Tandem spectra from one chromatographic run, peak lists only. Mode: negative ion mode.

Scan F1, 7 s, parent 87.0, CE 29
# M/Z, height
85.9, 7
86.7, 100

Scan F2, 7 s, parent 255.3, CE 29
# M/Z, height
171.2, 3
180.1, 4
209.3, 4
210.9, 3
212.2, 4
227.2, 3
228.4, 6
236.0, 5
237.3, 42
238.3, 12
241.9, 3
245.5, 2
255.3, 100

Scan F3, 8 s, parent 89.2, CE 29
# M/Z, height
88.0, 5
88.8, 100

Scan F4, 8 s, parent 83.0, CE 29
# M/Z, height
82.8, 100

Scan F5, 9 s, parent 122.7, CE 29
# M/Z, height
58.9, 1
59.9, 6
61.8, 3
77.7, 7
89.0, 1
92.9, 4
93.9, 5
94.9, 3
103.9, 7
104.8, 12
122.9, 100

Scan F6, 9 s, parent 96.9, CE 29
# M/Z, height
52.8, 4
96.8, 100

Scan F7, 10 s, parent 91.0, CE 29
# M/Z, height
88.9, 1
90.7, 100

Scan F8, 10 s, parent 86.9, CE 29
# M/Z, height
85.8, 7
86.7, 100

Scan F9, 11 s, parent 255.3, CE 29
# M/Z, height
127.0, 3
183.2, 8
193.6, 6
210.3, 3
211.1, 21
212.8, 2
213.8, 16
219.1, 5
223.0, 4
227.0, 8
227.8, 4
230.8, 2
234.4, 5
236.9, 37
237.7, 12
238.7, 8
241.4, 7
242.3, 9
255.3, 100

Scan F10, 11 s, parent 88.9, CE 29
# M/Z, height
87.9, 9
88.9, 100

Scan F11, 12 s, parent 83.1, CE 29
# M/Z, height
81.9, 3
82.8, 100

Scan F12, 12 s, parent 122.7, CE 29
# M/Z, height
59.9, 2
63.0, 1
75.0, 2
77.0, 2
78.0, 8
83.5, 6
93.9, 6
94.9, 1
101.1, 1
102.9, 1
103.9, 3
104.8, 5
122.8, 100

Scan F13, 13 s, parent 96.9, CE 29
# M/Z, height
52.7, 5
96.7, 100

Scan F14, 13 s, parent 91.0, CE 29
# M/Z, height
60.9, 1
70.8, 2
89.0, 2
90.7, 100

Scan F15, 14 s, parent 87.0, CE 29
# M/Z, height
85.9, 9
86.8, 100

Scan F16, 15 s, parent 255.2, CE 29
# M/Z, height
191.8, 4
197.2, 3
206.3, 8
211.2, 3
212.3, 11
221.8, 3
226.4, 3
236.0, 16
237.0, 65
238.0, 11
239.3, 6
246.7, 3
255.4, 100

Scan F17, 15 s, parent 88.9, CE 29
# M/Z, height
87.9, 6
88.8, 100

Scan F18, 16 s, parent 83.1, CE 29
# M/Z, height
82.7, 100

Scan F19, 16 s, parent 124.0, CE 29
# M/Z, height
61.6, 100
79.2, 43
79.8, 37
104.9, 4
123.9, 34

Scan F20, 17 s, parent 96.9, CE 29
# M/Z, height
52.7, 4
96.7, 100

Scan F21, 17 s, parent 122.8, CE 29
# M/Z, height
58.8, 3
77.7, 4
104.0, 3
104.9, 7
122.9, 100

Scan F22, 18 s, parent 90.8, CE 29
# M/Z, height
88.8, 1
90.8, 100

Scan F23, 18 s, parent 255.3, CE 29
# M/Z, height
107.0, 4
130.8, 2
150.7, 5
169.1, 2
171.1, 3
180.8, 4
193.1, 8
210.1, 14
211.0, 9
212.6, 6
214.7, 8
223.8, 3
225.1, 2
227.1, 6
230.9, 13
234.7, 6
236.3, 5
237.1, 27
239.9, 7
241.0, 7
242.0, 6
255.3, 100

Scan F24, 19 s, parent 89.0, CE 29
# M/Z, height
71.0, 1
88.8, 100

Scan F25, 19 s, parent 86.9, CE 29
# M/Z, height
86.0, 12
86.7, 100

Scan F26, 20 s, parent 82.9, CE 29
# M/Z, height
81.8, 3
82.8, 100

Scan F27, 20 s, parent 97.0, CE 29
# M/Z, height
52.8, 3
96.9, 100

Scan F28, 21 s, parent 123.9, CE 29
# M/Z, height
61.8, 100
79.2, 27
79.8, 54
105.0, 8
123.8, 31

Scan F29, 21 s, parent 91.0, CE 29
# M/Z, height
60.0, 1
88.9, 2
90.8, 100

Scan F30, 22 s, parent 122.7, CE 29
# M/Z, height
58.8, 5
59.6, 11
77.9, 4
104.3, 5
105.1, 5
120.7, 4
122.8, 100

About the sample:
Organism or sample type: Nicotiana tabacum
Sample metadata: method: LC-MS negative ion mode, Thermo LTQ; material: leaf; strain: White Burley
Dataset: M-CMV infected Nicotiana tabacum
Accession: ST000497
